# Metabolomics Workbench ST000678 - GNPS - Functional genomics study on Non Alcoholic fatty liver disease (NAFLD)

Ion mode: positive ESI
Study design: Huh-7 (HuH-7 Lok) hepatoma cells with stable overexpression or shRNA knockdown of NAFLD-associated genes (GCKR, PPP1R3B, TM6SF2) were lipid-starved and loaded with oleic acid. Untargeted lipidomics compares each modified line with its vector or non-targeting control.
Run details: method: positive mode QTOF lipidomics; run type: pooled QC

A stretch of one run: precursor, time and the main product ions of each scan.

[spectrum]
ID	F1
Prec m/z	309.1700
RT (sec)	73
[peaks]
57.072; 3
85.102; 3
89.060; 8
133.065; 13
133.084; 5
134.087; 4
140.040; 4
141.087; 3
144.092; 3
151.095; 44
152.099; 31
159.116; 5
231.102; 17
239.162; 3
249.113; 11
291.244; 3
292.257; 100

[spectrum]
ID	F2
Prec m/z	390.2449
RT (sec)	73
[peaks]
88.074; 4
100.118; 3
125.002; 2
184.073; 19
214.121; 3
230.165; 3
236.166; 3
281.233; 2
298.274; 30
298.300; 2
337.275; 2
349.061; 5
355.220; 5
355.277; 9
355.297; 11
372.312; 6
373.252; 3
390.244; 100

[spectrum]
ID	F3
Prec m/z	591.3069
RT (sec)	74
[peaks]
59.062; 2
177.138; 2
292.236; 2
313.231; 34
313.322; 19
313.341; 4
383.181; 2
477.192; 2
508.948; 3
531.147; 2
531.253; 5
532.258; 6
574.335; 3
574.401; 15
591.303; 100

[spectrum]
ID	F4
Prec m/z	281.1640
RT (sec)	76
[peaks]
93.033; 3
122.032; 7
149.023; 55
150.026; 86
151.027; 100
205.086; 4
206.091; 9
207.091; 21
263.241; 3
281.165; 34

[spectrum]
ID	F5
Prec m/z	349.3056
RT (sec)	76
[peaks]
57.071; 5
59.063; 56
71.060; 3
115.072; 3
139.075; 3
149.026; 3
189.067; 3
193.098; 2
226.965; 4
254.895; 8
261.087; 3
267.106; 4
279.106; 7
282.247; 2
296.923; 2
314.262; 10
349.303; 100

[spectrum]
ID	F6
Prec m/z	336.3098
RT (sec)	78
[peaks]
59.062; 19
101.057; 33
135.116; 28
149.022; 40
151.097; 100
207.111; 12
216.946; 96
262.177; 40
266.999; 13
291.242; 56
294.971; 28
295.161; 84
301.128; 56
318.261; 15
319.197; 44

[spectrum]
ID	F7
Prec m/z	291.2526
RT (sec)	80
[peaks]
59.061; 66
71.054; 26
89.061; 73
133.066; 94
151.093; 100
151.103; 81
222.805; 23
222.916; 35
227.193; 64
238.017; 24
243.246; 12
256.131; 25
273.186; 51
273.216; 38

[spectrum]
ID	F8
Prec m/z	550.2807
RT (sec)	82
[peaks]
119.047; 4
119.086; 27
237.165; 6
365.315; 4
393.085; 8
399.180; 8
413.164; 5
446.247; 5
477.237; 3
490.193; 5
533.255; 100
548.652; 7
550.280; 91

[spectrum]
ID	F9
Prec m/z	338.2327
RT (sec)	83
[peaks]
59.063; 100
60.066; 19
60.082; 24
84.082; 5
88.117; 5
149.023; 11
170.091; 4
171.129; 5
194.084; 5
278.953; 11
279.087; 3
279.163; 7
297.166; 6
321.205; 7
321.283; 5

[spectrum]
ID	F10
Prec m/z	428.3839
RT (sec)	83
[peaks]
59.062; 41
88.107; 13
102.130; 8
111.114; 4
133.096; 10
267.149; 2
277.126; 2
365.300; 4
383.209; 2
387.172; 7
392.309; 21
393.329; 7
411.162; 6
411.205; 7
411.220; 4
411.314; 8
428.381; 100

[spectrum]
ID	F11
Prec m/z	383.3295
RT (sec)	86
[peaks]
81.073; 1
103.126; 1
107.049; 1
119.087; 3
121.104; 1
133.061; 1
135.117; 2
249.151; 1
282.145; 2
301.143; 30
317.081; 1
365.313; 3
383.331; 100

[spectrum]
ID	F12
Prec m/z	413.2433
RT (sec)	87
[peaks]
59.063; 100
88.115; 18
133.064; 25
133.074; 6
266.053; 18
271.165; 36
279.124; 7
301.131; 14
301.153; 24
312.201; 34
343.191; 5
353.164; 31
372.174; 5
395.286; 33
